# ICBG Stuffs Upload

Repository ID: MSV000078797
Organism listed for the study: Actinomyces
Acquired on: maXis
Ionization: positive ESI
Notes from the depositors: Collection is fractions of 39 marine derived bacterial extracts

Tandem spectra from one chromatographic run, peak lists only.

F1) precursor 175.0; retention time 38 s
139.0|1000,
175.0|1000,
128.4|365,
99.0|353,
116.9|353,
56.8|329,
172.2|312,
121.0|300,
123.0|300,
167.0|294,
125.0|276,
136.0|276,
141.0|265,
134.9|259,
174.9|241,
52.2|235,
120.9|235,
159.0|235,
122.0|212,
67.8|194,
73.8|194,
63.1|188,
143.0|188,
157.0|153,
171.1|141,
139.1|129,
51.6|100,
117.6|88,
134.0|82,
139.4|76,
175.4|59

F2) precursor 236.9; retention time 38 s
236.9|1000,
235.0|875,
110.7|525,
180.9|500,
195.9|475,
201.9|475,
132.9|467,
161.9|467,
193.9|467,
214.9|467,
164.9|458,
180.9|450,
171.0|433,
216.9|433,
213.9|417,
232.0|417,
201.4|408,
134.9|383,
92.5|375,
183.9|375,
223.9|375,
192.0|367,
160.9|358,
208.9|358,
119.1|350,
93.4|342,
198.9|342,
139.0|333,
185.9|333,
204.4|325,
151.0|317,
103.7|308,
179.4|308,
237.0|300,
45.1|292,
168.9|292

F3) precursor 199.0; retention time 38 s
175.0|1000,
139.0|594,
157.0|486,
121.0|409,
141.0|301,
140.9|262,
124.0|217,
177.9|196,
158.0|192,
159.0|182,
116.9|178,
176.0|157,
82.3|154,
128.9|143,
193.0|140,
153.0|136,
101.1|129,
55.4|119,
194.9|112,
132.1|108,
134.9|101,
122.9|98,
87.8|94,
122.9|94,
157.4|91,
176.9|80,
171.0|52,
177.0|49

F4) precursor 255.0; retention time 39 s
235.0|1000,
198.9|746,
216.9|438,
218.9|403,
253.0|311,
157.0|237,
114.3|226,
183.9|212,
143.9|205,
248.9|201,
218.0|198,
236.9|198,
165.9|191,
122.2|187,
180.9|187,
195.4|187,
202.8|187,
213.4|187,
231.4|187,
210.9|180,
64.1|177,
144.1|173,
163.6|170,
234.9|166,
160.9|163,
165.9|163,
179.4|163,
145.3|159,
57.4|156,
131.2|156,
151.9|156,
180.1|152,
182.9|152,
105.0|148,
149.1|148,
208.9|148

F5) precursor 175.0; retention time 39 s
175.0|1000,
157.0|446,
139.0|425,
134.9|343,
139.9|309,
141.0|305,
47.2|275,
122.9|253,
150.0|236,
114.0|232,
146.5|215,
173.5|210,
136.9|206,
143.0|206,
50.4|202,
117.0|202,
150.5|202,
153.7|202,
159.0|202,
98.0|197,
134.0|197,
120.9|193,
127.9|185,
147.0|176,
158.0|176,
151.0|159,
116.9|155,
121.0|155,
141.1|150,
99.2|124,
164.8|124,
62.9|103,
140.8|99,
162.4|90,
102.5|82,
104.5|64

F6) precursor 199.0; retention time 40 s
157.0|1000,
175.0|947,
141.0|884,
139.0|778,
153.0|317,
91.4|302,
173.0|302,
53.5|296,
176.0|296,
159.0|286,
168.9|286,
86.6|281,
75.5|270,
98.0|265,
70.4|254,
121.0|254,
104.9|238,
118.9|238,
193.0|238,
120.9|222,
176.9|222,
134.9|217,
154.0|217,
97.3|212,
164.9|212,
177.0|212,
102.2|206,
142.0|206,
154.3|206,
183.0|206,
116.9|201,
79.6|196,
101.3|196,
56.0|180,
171.0|175,
141.0|169

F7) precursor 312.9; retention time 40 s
276.9|1000,
294.9|814,
258.9|434,
260.9|327,
313.0|301,
233.4|283,
255.9|243,
298.4|243,
224.9|239,
278.9|234,
245.9|230,
286.9|217,
296.9|217,
310.9|208,
295.0|203,
215.4|173,
292.9|168,
254.9|164,
269.9|159,
277.0|155,
277.9|155,
295.9|155,
252.9|124,
240.9|115,
263.9|106,
292.8|93,
288.3|89,
291.4|89,
298.4|75,
246.9|71,
279.0|49,
225.7|44,
265.8|44

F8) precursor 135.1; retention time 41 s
116.9|1000,
109.0|722,
116.0|611,
99.0|600,
134.9|389,
91.8|222,
88.9|200,
91.9|144

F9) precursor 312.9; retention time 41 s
294.9|1000,
260.9|570,
296.9|542,
312.9|507,
156.9|423,
206.9|423,
260.9|416,
242.9|394,
272.4|373,
279.9|373,
260.9|359,
276.9|345,
277.9|345,
127.7|331,
290.9|331,
233.4|310,
261.4|289,
278.9|289,
253.9|282,
237.9|275,
276.9|275,
230.9|268,
263.9|268,
254.6|253,
202.0|239,
259.9|239,
156.9|232,
204.9|232,
236.2|232,
258.9|225,
269.9|218,
295.9|218,
160.8|211,
258.9|197,
271.3|190,
228.9|169

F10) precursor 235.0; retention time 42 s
216.9|1000,
234.9|774,
180.9|665,
198.9|561,
168.9|538,
200.9|486,
160.9|422,
174.9|393,
132.9|370,
190.2|370,
218.9|370,
199.9|364,
212.9|347,
216.0|335,
114.0|330,
182.9|330,
224.0|330,
136.8|324,
209.9|318,
112.9|312,
121.0|306,
122.0|295,
220.9|295,
91.9|283,
165.9|283,
197.9|272,
140.0|266,
210.4|266,
96.9|260,
98.9|260,
162.5|260,
179.0|260,
214.9|260,
159.0|254,
201.5|254,
98.0|249

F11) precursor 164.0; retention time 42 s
143.0|1000,
153.0|772,
98.0|713,
136.9|653,
134.0|614,
125.0|604,
125.5|604,
107.0|584,
116.0|525,
104.0|485,
134.9|446,
118.9|426,
90.0|416,
45.6|406,
117.0|406,
46.8|356,
116.9|346,
126.0|337,
125.7|238,
105.3|188,
89.1|109,
107.5|109,
144.3|99,
125.7|49

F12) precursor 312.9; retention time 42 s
258.9|1000,
294.9|824,
276.9|660,
241.9|444,
312.9|405,
251.9|399,
198.9|366,
296.9|346,
297.2|346,
212.7|340,
299.9|340,
143.0|333,
290.9|333,
175.8|327,
269.9|320,
243.9|314,
291.9|314,
270.4|307,
64.3|294,
217.4|294,
273.9|294,
295.9|294,
209.9|288,
195.9|281,
286.9|268,
288.9|268,
149.0|261,
222.9|261,
242.0|261,
253.9|261,
277.9|255,
290.9|255,
192.9|242,
256.9|242,
270.9|242,
198.9|235

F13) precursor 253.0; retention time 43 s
235.0|1000,
198.9|904,
216.9|449,
253.0|329,
236.0|279,
208.9|229,
200.9|212,
180.9|205,
218.9|198,
57.3|162,
75.0|155,
230.9|150,
201.4|141,
138.1|138,
183.9|138,
73.7|136,
176.9|134,
239.9|134,
144.9|129,
172.1|129,
178.9|129,
194.9|126,
49.4|124,
97.8|124,
135.0|124,
96.9|122,
153.0|122,
202.0|122,
72.0|119,
130.9|119,
221.9|119,
181.4|117,
192.9|117,
203.9|117,
248.9|117,
206.0|115

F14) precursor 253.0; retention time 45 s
234.9|1000,
198.9|608,
216.9|436,
236.9|272,
253.0|270,
208.9|191,
235.9|178,
199.9|176,
180.9|170,
183.9|156,
217.9|151,
218.9|139,
106.1|137,
126.5|135,
208.4|127,
174.4|125,
50.5|122,
175.0|122,
237.9|122,
131.9|120,
239.9|112,
117.0|110,
116.0|108,
203.9|108,
47.0|106,
65.2|106,
79.1|104,
164.0|104,
167.6|104,
203.4|104,
49.2|102,
182.9|102,
208.9|102,
98.0|100,
139.0|100,
163.9|100

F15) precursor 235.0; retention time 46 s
234.9|1000,
198.9|542,
216.9|382,
168.9|374,
194.9|252,
127.9|227,
230.9|227,
180.9|214,
74.4|210,
186.9|210,
199.2|210,
175.9|198,
183.9|198,
183.9|193,
100.5|189,
213.9|189,
121.0|185,
182.9|185,
157.0|181,
181.9|181,
203.1|181,
54.5|177,
191.9|177,
208.9|172,
150.9|164,
175.0|164,
184.9|164,
200.9|160,
132.9|156,
181.7|156,
116.7|147,
167.0|147,
233.0|147,
154.8|139,
175.0|139,
141.7|134

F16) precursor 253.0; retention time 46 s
198.9|1000,
234.9|906,
216.9|722,
199.9|385,
253.0|342,
180.9|321,
162.7|239,
213.9|239,
90.6|226,
139.0|222,
164.0|222,
217.0|218,
237.0|218,
120.8|214,
196.9|209,
242.9|209,
154.9|201,
169.9|201,
200.9|201,
134.9|197,
170.0|197,
183.9|197,
220.9|197,
200.9|192,
215.5|188,
220.9|188,
235.9|188,
110.2|184,
219.0|184,
76.9|179,
155.4|179,
160.9|179,
197.4|175,
205.0|175,
200.3|171,
212.9|171

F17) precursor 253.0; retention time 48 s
198.9|1000,
234.9|705,
216.9|355,
199.9|224,
236.9|222,
235.9|219,
253.0|170,
200.9|157,
180.9|154,
218.9|146,
157.0|144,
133.9|133,
193.2|128,
217.9|128,
251.0|128,
182.9|125,
186.9|125,
80.0|120,
132.9|120,
151.8|120,
107.0|117,
155.4|117,
89.2|115,
139.0|115,
168.9|115,
182.4|115,
146.0|110,
234.8|110,
201.0|107,
148.3|104,
175.0|104,
71.3|99,
90.0|99,
138.1|99,
167.9|94,
201.9|91

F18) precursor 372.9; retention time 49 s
354.9|1000,
318.9|561,
355.9|509,
373.2|318,
345.0|301,
245.3|295,
231.8|289,
273.4|272,
346.9|254,
318.9|243,
99.9|231,
272.9|231,
306.4|214,
346.4|208,
372.9|202,
302.9|191,
127.6|185,
239.9|185,
266.9|185,
300.8|185,
356.9|173,
326.9|162,
88.5|150,
316.8|133,
347.7|116,
336.9|110,
351.5|110,
267.9|81,
356.1|69,
338.9|58,
357.1|58,
274.3|46

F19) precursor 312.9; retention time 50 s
294.9|1000,
295.9|487,
258.9|476,
276.9|351,
260.9|308,
261.9|308,
259.9|303,
277.9|292,
270.9|286,
168.4|281,
276.9|281,
240.9|276,
172.9|260,
174.9|260,
260.9|260,
243.9|254,
245.9|249,
276.5|243,
296.9|238,
237.9|227,
200.9|216,
287.9|216,
186.0|211,
211.1|211,
295.0|211,
269.9|200,
278.9|200,
236.9|189,
256.9|184,
299.2|184,
102.6|173,
228.9|173,
286.9|173,
295.1|173,
312.9|173,
134.9|157

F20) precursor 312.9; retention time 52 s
294.9|1000,
290.9|477,
276.9|357,
258.9|311,
246.4|264,
274.9|264,
221.9|243,
258.0|221,
232.9|213,
288.9|213,
295.0|213,
67.0|208,
143.0|204,
182.7|204,
214.6|204,
270.9|204,
190.9|200,
255.4|196,
276.9|196,
213.1|192,
277.9|187,
260.9|183,
248.9|179,
118.1|166,
162.9|162,
259.9|157,
295.9|157,
171.9|145,
246.9|145,
312.9|145,
256.9|140,
278.9|140,
287.9|140,
211.2|136,
268.9|136,
279.0|136

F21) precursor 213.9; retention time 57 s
134.0|1000,
143.0|389,
98.0|384,
157.0|316,
116.0|300,
135.0|300,
183.4|284,
116.9|279,
169.0|268,
116.5|263,
125.0|258,
77.4|253,
118.0|253,
105.0|242,
196.9|237,
159.0|232,
58.9|221,
165.0|221,
99.0|216,
134.9|205,
186.9|205,
98.4|200,
159.0|200,
205.0|200,
185.0|195,
151.0|189,
194.9|189,
89.5|179,
138.9|179,
136.7|153,
121.0|147,
161.6|147,
45.1|132,
99.4|132,
89.5|126,
107.0|121

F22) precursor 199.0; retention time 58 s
175.0|1000,
157.0|861,
139.0|613,
121.0|552,
139.0|417,
122.9|356,
76.7|294,
178.0|283,
84.1|273,
168.9|268,
159.0|263,
174.0|258,
157.0|253,
156.0|247,
119.9|242,
176.0|242,
73.2|237,
158.0|237,
117.0|232,
169.0|232,
60.1|222,
62.1|222,
177.0|217,
151.0|211,
176.9|211,
101.0|206,
139.9|201,
141.3|201,
146.8|201,
160.9|201,
159.0|191,
137.0|186,
141.0|186,
163.9|186,
97.4|165,
106.1|160

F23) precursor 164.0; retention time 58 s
134.0|1000,
116.0|990,
125.0|906,
107.0|740,
113.5|667,
120.9|625,
164.0|583,
134.5|573,
148.5|552,
56.2|542,
75.3|542,
98.0|542,
143.0|542,
89.0|500,
119.0|490,
164.0|490,
134.9|479,
139.0|479,
144.0|469,
63.2|458,
116.9|458,
157.0|448,
117.0|427,
97.0|406,
152.9|406,
147.5|385,
100.0|271,
107.0|146,
137.0|146,
135.9|115,
141.7|52

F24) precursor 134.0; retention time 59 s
134.0|1000,
98.0|370,
107.0|274,
125.0|274,
125.0|274,
111.0|260,
116.9|226,
98.0|137

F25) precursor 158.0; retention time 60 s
125.0|1000,
116.0|775,
89.0|534,
143.0|523,
134.0|492,
89.0|408,
106.9|345,
121.0|345,
120.8|319,
125.5|293,
98.5|288,
121.9|272,
135.0|272,
107.5|246,
134.1|241,
117.0|220,
120.9|220,
153.0|220,
97.0|204,
107.0|199,
135.6|194,
157.9|188,
98.0|183,
126.0|183,
138.9|178,
98.0|173,
87.0|167,
135.9|167,
116.9|141,
125.4|110,
143.9|52,
126.1|42

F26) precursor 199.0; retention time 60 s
157.0|1000,
175.0|988,
139.0|937,
121.0|746,
141.0|526,
177.0|347,
61.3|341,
120.7|324,
159.0|318,
170.9|318,
137.0|295,
167.9|289,
88.2|272,
168.9|266,
52.5|260,
122.9|260,
130.9|243,
193.0|243,
134.9|237,
139.9|237,
168.9|237,
176.0|237,
145.0|231,
151.9|208,
176.9|197,
66.6|191,
194.9|191,
158.0|179,
175.2|173,
137.8|156,
180.0|150,
177.0|145,
123.0|139,
158.2|133,
56.8|127,
54.8|81

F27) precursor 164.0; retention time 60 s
134.0|1000,
125.0|926,
98.0|772,
164.0|517,
146.9|456,
133.0|369,
153.0|349,
134.9|329,
107.0|322,
89.0|289,
135.0|282,
126.0|269,
123.4|262,
130.1|248,
140.9|248,
143.0|248,
67.5|228,
116.9|221,
152.9|208,
118.9|201,
69.7|195,
60.4|181,
134.5|181,
116.6|154,
125.1|141,
127.7|134,
111.9|121,
126.1|114,
143.1|107,
120.9|87,
137.0|54

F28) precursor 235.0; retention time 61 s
234.9|1000,
180.9|332,
198.9|305,
168.9|263,
216.9|258,
183.9|199,
185.0|165,
234.9|157,
160.9|155,
196.9|147,
205.4|135,
186.9|133,
200.9|133,
208.9|133,
78.3|130,
218.9|128,
160.9|125,
176.9|125,
196.4|125,
202.7|123,
202.9|123,
53.3|120,
139.0|120,
182.9|120,
218.9|120,
134.1|115,
175.0|115,
233.0|115,
50.5|113,
62.7|113,
133.5|113,
174.9|113,
175.8|111,
230.9|111,
108.8|108,
147.0|108

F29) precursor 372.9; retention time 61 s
354.9|1000,
318.9|731,
134.9|508,
372.9|454,
355.9|438,
262.4|408,
319.9|392,
331.1|392,
253.9|385,
286.7|362,
336.9|354,
270.4|346,
199.0|338,
356.9|331,
245.0|323,
294.9|308,
372.8|308,
245.9|300,
317.9|300,
336.9|285,
169.0|277,
320.9|269,
81.2|261,
102.2|261,
264.7|246,
300.9|231,
338.9|231,
346.9|231,
318.9|215,
291.9|208,
298.0|208,
370.9|192,
212.9|185,
263.0|177,
337.9|161,
82.1|146

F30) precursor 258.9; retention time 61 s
234.9|1000,
216.9|789,
216.9|596,
235.0|577,
236.9|567,
182.4|481,
170.1|471,
66.5|461,
257.0|452,
132.4|442,
167.9|433,
198.5|433,
144.6|423,
212.9|404,
184.9|394,
197.0|394,
198.9|394,
207.9|385,
194.9|375,
206.0|365,
238.9|356,
172.9|346,
235.9|327,
129.2|317,
186.9|317,
202.9|317,
238.5|317,
117.1|308,
122.9|308,
51.7|289,
206.9|289,
225.9|279,
116.9|260,
233.0|231,
217.0|212,
185.3|173

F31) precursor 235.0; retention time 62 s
198.9|1000,
216.9|881,
234.9|804,
180.9|443,
200.9|416,
178.9|320,
98.0|306,
175.0|292,
151.0|274,
179.4|247,
121.0|242,
113.0|237,
182.9|237,
218.3|237,
95.3|228,
145.9|228,
177.0|219,
203.9|219,
186.7|210,
187.9|210,
168.9|205,
191.9|205,
47.8|201,
114.3|201,
137.9|201,
151.0|201,
158.0|201,
193.9|196,
208.9|196,
219.0|196,
75.2|192,
94.0|192,
161.9|192,
183.9|192,
120.9|187,
114.7|178

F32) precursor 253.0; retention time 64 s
235.0|1000,
198.9|351,
216.9|306,
237.0|252,
208.9|170,
199.9|158,
253.0|150,
184.9|117,
217.9|117,
180.9|115,
194.9|103,
137.9|97,
227.9|97,
235.9|92,
178.9|90,
217.0|90,
152.9|89,
185.9|89,
219.9|89,
91.1|87,
80.8|85,
110.2|83,
169.9|83,
179.9|83,
223.9|83,
167.9|78,
221.9|78,
168.9|77,
201.9|77,
153.7|75,
212.9|75,
181.9|73,
200.9|73,
218.9|73,
63.2|71,
209.9|71

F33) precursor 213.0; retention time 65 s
143.0|1000,
134.0|720,
125.0|619,
107.0|603,
121.0|587,
134.5|407,
144.0|323,
146.0|317,
165.0|312,
132.9|296,
196.9|296,
134.0|281,
135.0|270,
116.5|265,
166.0|265,
138.9|254,
164.0|254,
187.0|249,
182.9|243,
195.9|243,
154.9|238,
173.0|238,
180.0|238,
76.3|233,
181.2|233,
145.0|228,
177.0|228,
193.0|228,
116.0|222,
134.9|217,
194.9|217,
142.5|212,
186.2|212,
200.4|212,
157.1|206,
45.7|201

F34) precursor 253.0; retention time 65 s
235.0|1000,
198.9|854,
216.9|659,
252.9|378,
208.9|238,
208.9|163,
230.4|163,
185.9|155,
224.9|155,
173.4|152,
174.0|149,
175.0|149,
59.4|143,
237.9|143,
82.4|140,
152.8|140,
168.9|138,
136.0|135,
54.2|132,
236.0|132,
229.9|129,
85.4|126,
74.2|123,
200.0|123,
236.9|123,
155.1|120,
177.9|120,
45.5|117,
71.6|117,
152.9|117,
153.5|117,
216.9|117,
85.5|115,
139.8|115,
141.9|115,
182.9|115

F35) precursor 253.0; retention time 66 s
234.9|1000,
198.9|855,
253.0|510,
216.9|474,
180.9|400,
208.9|251,
235.9|227,
239.9|225,
183.9|207,
210.9|163,
199.9|161,
237.0|145,
116.9|133,
200.0|129,
95.6|125,
127.9|120,
149.9|118,
198.8|114,
250.9|114,
148.8|110,
110.2|108,
182.9|108,
178.9|106,
212.7|106,
234.8|106,
94.7|104,
178.9|104,
186.9|104,
199.0|104,
86.1|102,
86.1|102,
173.5|102,
196.9|102,
231.9|102,
92.0|100,
101.9|100

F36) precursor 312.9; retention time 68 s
294.9|1000,
260.9|440,
254.4|420,
191.9|333,
276.9|333,
295.0|304,
210.9|295,
301.9|290,
63.4|275,
245.9|275,
271.1|275,
271.9|275,
224.9|271,
259.9|271,
230.9|266,
258.9|261,
155.4|256,
171.0|256,
268.9|256,
290.9|256,
312.9|251,
236.9|242,
269.9|242,
278.9|237,
295.9|237,
243.9|232,
61.2|227,
260.9|222,
234.9|217,
261.9|213,
254.9|208,
182.6|203,
304.9|203,
64.5|198,
150.9|198,
227.9|198

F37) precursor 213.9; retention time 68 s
134.0|1000,
116.0|947,
107.0|912,
125.0|903,
143.0|850,
105.0|602,
142.0|584,
134.5|566,
116.5|522,
143.5|504,
151.0|504,
201.0|496,
194.9|487,
107.5|469,
156.0|469,
51.7|460,
176.0|460,
116.9|451,
69.5|442,
157.0|442,
128.9|425,
125.0|416,
118.9|407,
158.6|398,
198.0|389,
127.0|381,
139.0|381,
145.9|381,
183.4|372,
169.0|363,
127.9|354,
134.7|336,
89.0|327,
117.8|327,
140.0|327,
168.9|327

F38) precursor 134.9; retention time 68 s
120.9|1000,
64.7|699,
116.9|591,
113.1|548,
125.5|484,
135.0|247

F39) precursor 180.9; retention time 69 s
116.9|1000,
95.5|445,
119.0|363,
161.0|363,
154.9|336,
143.0|329,
121.0|322,
155.0|322,
140.0|315,
160.9|315,
111.0|308,
142.6|301,
100.9|274,
85.2|260,
132.0|260,
121.0|253,
134.9|240,
116.0|212,
169.9|192,
119.1|164,
172.1|151,
144.4|89,
117.0|62,
171.8|48

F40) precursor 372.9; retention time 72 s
354.9|1000,
336.9|974,
252.9|638,
305.9|561,
355.9|543,
350.4|509,
312.9|483,
319.9|474,
212.9|440,
175.9|405,
372.9|396,
292.9|388,
318.9|388,
149.5|379,
317.9|379,
159.4|362,
304.8|362,
338.9|362,
330.4|354,
348.9|354,
115.0|345,
372.9|345,
295.9|336,
267.2|310,
304.9|310,
302.9|302,
347.9|284,
184.2|276,
248.9|259,
54.9|250,
204.1|233,
236.9|233,
325.9|233,
228.9|224,
251.9|224,
316.9|224
